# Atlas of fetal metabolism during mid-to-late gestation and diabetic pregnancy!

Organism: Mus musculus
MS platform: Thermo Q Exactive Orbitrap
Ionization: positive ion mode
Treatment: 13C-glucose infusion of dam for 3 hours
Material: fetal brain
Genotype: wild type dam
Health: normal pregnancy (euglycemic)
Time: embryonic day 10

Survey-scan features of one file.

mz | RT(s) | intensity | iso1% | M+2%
382.0137 | 744 | 1.0e4 | - | -
185.1170 | 744 | 9.8e3 | - | -
118.1203 | 744 | 8.9e3 | - | -
232.1175 | 744 | 8.3e3 | - | -
142.1227 | 744 | 7.8e3 | - | -
117.1388 | 744 | 7.1e3 | - | -
212.0106 | 747 | 8.4e4 | - | -
212.1741 | 747 | 8.2e4 | 11 | -
366.0400 | 747 | 7.8e4 | 16 | -
385.0721 | 747 | 5.2e4 | 28 | -
70.0649 | 747 | 1.8e4 | - | -
464.0174 | 747 | 1.8e4 | - | -
423.0312 | 747 | 1.6e4 | - | -
130.0499 | 747 | 1.6e4 | - | -
442.0219 | 747 | 1.5e4 | - | -
388.0217 | 747 | 1.5e4 | - | -
464.0035 | 747 | 1.3e4 | - | -
206.1023 | 747 | 9.2e3 | - | -
429.0359 | 747 | 8.9e3 | - | -
147.1684 | 747 | 8.6e3 | - | -
508.0020 | 747 | 8.5e3 | - | -
192.1593 | 747 | 8.4e3 | - | -
286.2007 | 747 | 7.6e3 | - | -
104.0823 | 747 | 7.6e3 | - | -
187.0962 | 747 | 7.1e3 | - | -
309.0937 | 747 | 6.3e3 | - | -
175.1091 | 750 | 1.2e5 | - | -
175.1499 | 750 | 5.3e4 | - | -
175.1335 | 750 | 4.2e4 | - | -
407.0539 | 750 | 3.3e4 | - | -
212.0543 | 750 | 2.7e4 | - | -
198.1234 | 750 | 1.0e4 | - | -
195.0649 | 750 | 9.4e3 | - | -
190.9572 | 750 | 7.7e3 | - | -
370.2329 | 750 | 7.5e3 | - | -
206.1389 | 750 | 7.2e3 | - | -
172.1098 | 750 | 6.3e3 | - | -
81.0453 | 750 | 6.2e3 | - | -
175.1434 | 754 | 2.4e5 | 9 | -
386.2059 | 754 | 1.6e5 | 16 | -
175.1249 | 754 | 1.0e5 | - | -
175.1519 | 754 | 6.3e4 | - | -
175.1013 | 754 | 3.4e4 | - | -
244.1173 | 754 | 1.2e4 | - | -
73.0654 | 754 | 1.1e4 | - | -
166.0496 | 754 | 8.1e3 | - | -
217.0818 | 754 | 7.6e3 | - | -
174.1488 | 754 | 7.0e3 | - | -
200.1834 | 754 | 6.8e3 | - | -
240.1121 | 754 | 6.7e3 | - | -
161.0959 | 754 | 6.5e3 | - | -
421.3209 | 754 | 5.4e3 | - | -
158.0922 | 757 | 1.5e5 | 8 | -
79.0218 | 757 | 1.4e5 | - | -
97.9917 | 757 | 3.9e4 | - | -
70.0652 | 757 | 3.6e4 | - | -
237.0807 | 757 | 2.8e4 | - | -
165.0674 | 757 | 2.6e4 | - | -
213.0744 | 757 | 1.6e4 | - | -
253.0959 | 757 | 1.6e4 | - | -
349.2297 | 757 | 1.4e4 | - | -
221.0168 | 757 | 1.3e4 | - | -
157.1222 | 757 | 1.1e4 | - | -
238.1796 | 757 | 1.1e4 | - | -
180.1017 | 757 | 9.6e3 | - | -
279.1009 | 757 | 8.1e3 | - | -
271.2261 | 757 | 7.6e3 | - | -
295.1185 | 757 | 7.3e3 | - | -
128.1070 | 757 | 7.2e3 | - | -
113.0712 | 757 | 6.8e3 | - | -
201.1234 | 757 | 6.6e3 | - | -
87.0788 | 757 | 6.1e3 | - | -
200.2008 | 757 | 5.7e3 | - | -
197.1007 | 760 | 2.3e5 | 8 | -
175.0943 | 760 | 1.9e5 | - | -
175.1125 | 760 | 1.8e5 | - | -
175.1457 | 760 | 1.5e5 | 14 | -
123.0404 | 760 | 1.4e5 | 13 | 15
238.1144 | 760 | 5.7e4 | - | -
219.0825 | 760 | 5.2e4 | - | -
219.1083 | 760 | 4.3e4 | - | -
175.1035 | 760 | 4.0e4 | - | -
166.0643 | 760 | 3.5e4 | - | -
178.1287 | 760 | 3.1e4 | - | -
295.0771 | 760 | 3.0e4 | - | -
130.0975 | 760 | 2.6e4 | - | -
254.0919 | 760 | 2.4e4 | - | -
179.0903 | 760 | 1.1e4 | - | -
178.9860 | 760 | 1.1e4 | - | -
317.0466 | 760 | 9.7e3 | - | -
136.0756 | 760 | 8.8e3 | - | -
242.1574 | 760 | 8.8e3 | - | -
277.0730 | 760 | 8.1e3 | - | -
264.1587 | 760 | 7.4e3 | - | -
115.0868 | 760 | 7.4e3 | - | -
216.1230 | 760 | 7.1e3 | - | -
270.1806 | 760 | 7.1e3 | - | -
172.1695 | 760 | 6.8e3 | - | -
300.9831 | 760 | 6.7e3 | - | -
153.0908 | 760 | 6.7e3 | - | -
165.1020 | 760 | 6.6e3 | - | -
167.1065 | 760 | 6.4e3 | - | -
275.0905 | 763 | 2.2e4 | - | -
176.0591 | 763 | 1.3e4 | - | -
317.0589 | 763 | 1.3e4 | - | -
167.1469 | 763 | 9.5e3 | - | -
462.1452 | 763 | 8.1e3 | - | -
216.1594 | 763 | 6.7e3 | - | -
138.0661 | 763 | 6.0e3 | - | -
394.1882 | 763 | 5.5e3 | - | -
175.0567 | 767 | 1.8e5 | 11 | -
239.9320 | 767 | 1.1e4 | - | -
200.1643 | 767 | 7.2e3 | - | -
212.1149 | 770 | 1.7e4 | - | -
225.0199 | 770 | 6.8e3 | - | -
175.1280 | 773 | 8.5e4 | - | -
142.9480 | 773 | 8.0e4 | - | -
203.0064 | 773 | 6.6e4 | 10 | 15
180.0442 | 773 | 5.1e4 | - | -
175.1306 | 773 | 3.5e4 | - | -
242.9989 | 773 | 2.0e4 | - | -
391.9598 | 773 | 1.3e4 | - | -
158.9218 | 773 | 1.2e4 | - | -
176.9614 | 773 | 1.1e4 | - | -
198.1122 | 773 | 9.5e3 | - | -
313.9827 | 773 | 9.3e3 | - | -
396.9152 | 773 | 9.0e3 | - | -
322.9095 | 773 | 8.8e3 | - | -
183.1015 | 773 | 7.3e3 | - | -
146.1174 | 773 | 6.9e3 | - | -
206.1389 | 773 | 6.8e3 | - | -
167.0468 | 773 | 6.5e3 | - | -
280.9345 | 773 | 5.5e3 | - | -
171.1203 | 773 | 5.5e3 | - | -
100.0247 | 773 | 5.3e3 | - | -
118.0908 | 773 | 5.2e3 | - | -
330.0723 | 773 | 5.1e3 | - | -
164.0667 | 777 | 2.4e5 | 5 | -
139.0178 | 777 | 1.5e5 | - | -
220.9249 | 777 | 2.0e4 | - | -
244.0330 | 777 | 1.2e4 | - | -
180.0616 | 777 | 1.2e4 | - | -
260.0102 | 777 | 1.1e4 | - | -
332.0531 | 777 | 9.7e3 | - | -
212.1210 | 777 | 8.0e3 | - | -
183.0978 | 777 | 6.5e3 | - | -
250.1796 | 777 | 5.3e3 | - | -
177.9573 | 777 | 5.2e3 | - | -
204.1595 | 777 | 5.0e3 | - | -
175.0589 | 780 | 6.1e4 | - | -
211.1166 | 780 | 2.0e4 | - | -
144.1130 | 780 | 1.9e4 | - | -
189.1274 | 780 | 1.3e4 | - | -
252.1630 | 780 | 1.1e4 | - | -
400.2226 | 780 | 1.0e4 | - | -
215.1022 | 780 | 6.8e3 | - | -
177.0545 | 780 | 6.6e3 | - | -
112.0508 | 780 | 6.4e3 | - | -
213.1120 | 780 | 5.5e3 | - | -
183.9746 | 780 | 5.4e3 | - | -
320.9268 | 780 | 5.4e3 | - | -
153.1272 | 780 | 5.0e3 | - | -
138.0549 | 780 | 4.9e3 | - | -
190.1316 | 784 | 3.5e4 | - | -
82.0143 | 784 | 7.5e3 | - | -
447.3456 | 784 | 4.5e3 | - | -
201.9725 | 787 | 2.4e4 | - | -
223.9541 | 787 | 2.1e4 | - | -
189.1048 | 787 | 1.5e4 | - | -
189.1483 | 787 | 1.1e4 | - | -
189.1415 | 787 | 1.1e4 | - | -
189.1231 | 787 | 1.1e4 | - | -
240.9246 | 787 | 8.4e3 | - | -
336.9144 | 787 | 6.4e3 | - | -
193.9882 | 787 | 5.7e3 | - | -
272.2580 | 787 | 4.7e3 | - | -
218.9839 | 790 | 2.7e4 | - | -
189.2015 | 790 | 1.7e4 | - | -
179.0274 | 790 | 9.3e3 | - | -
213.1232 | 790 | 5.5e3 | - | -
218.1019 | 790 | 4.7e3 | - | -
217.9498 | 794 | 2.3e4 | - | -
257.1492 | 794 | 1.8e4 | - | -
451.1185 | 794 | 1.3e4 | - | -
286.2008 | 797 | 5.2e3 | - | -
170.1288 | 797 | 4.2e3 | - | -
342.2013 | 801 | 7.4e3 | - | -
182.1174 | 805 | 4.0e3 | - | -
198.9430 | 808 | 8.2e3 | - | -
171.1735 | 808 | 5.8e3 | - | -
188.9414 | 808 | 3.9e3 | - | -
130.0975 | 808 | 3.8e3 | - | -
399.1435 | 812 | 5.4e3 | - | -
218.8952 | 812 | 4.0e3 | - | -
187.1327 | 815 | 4.9e3 | - | -
213.1326 | 815 | 3.9e3 | - | -
122.9699 | 819 | 4.3e3 | - | -
261.1205 | 822 | 3.0e4 | - | -
104.0824 | 822 | 1.1e4 | - | -
145.1083 | 822 | 7.7e3 | - | -
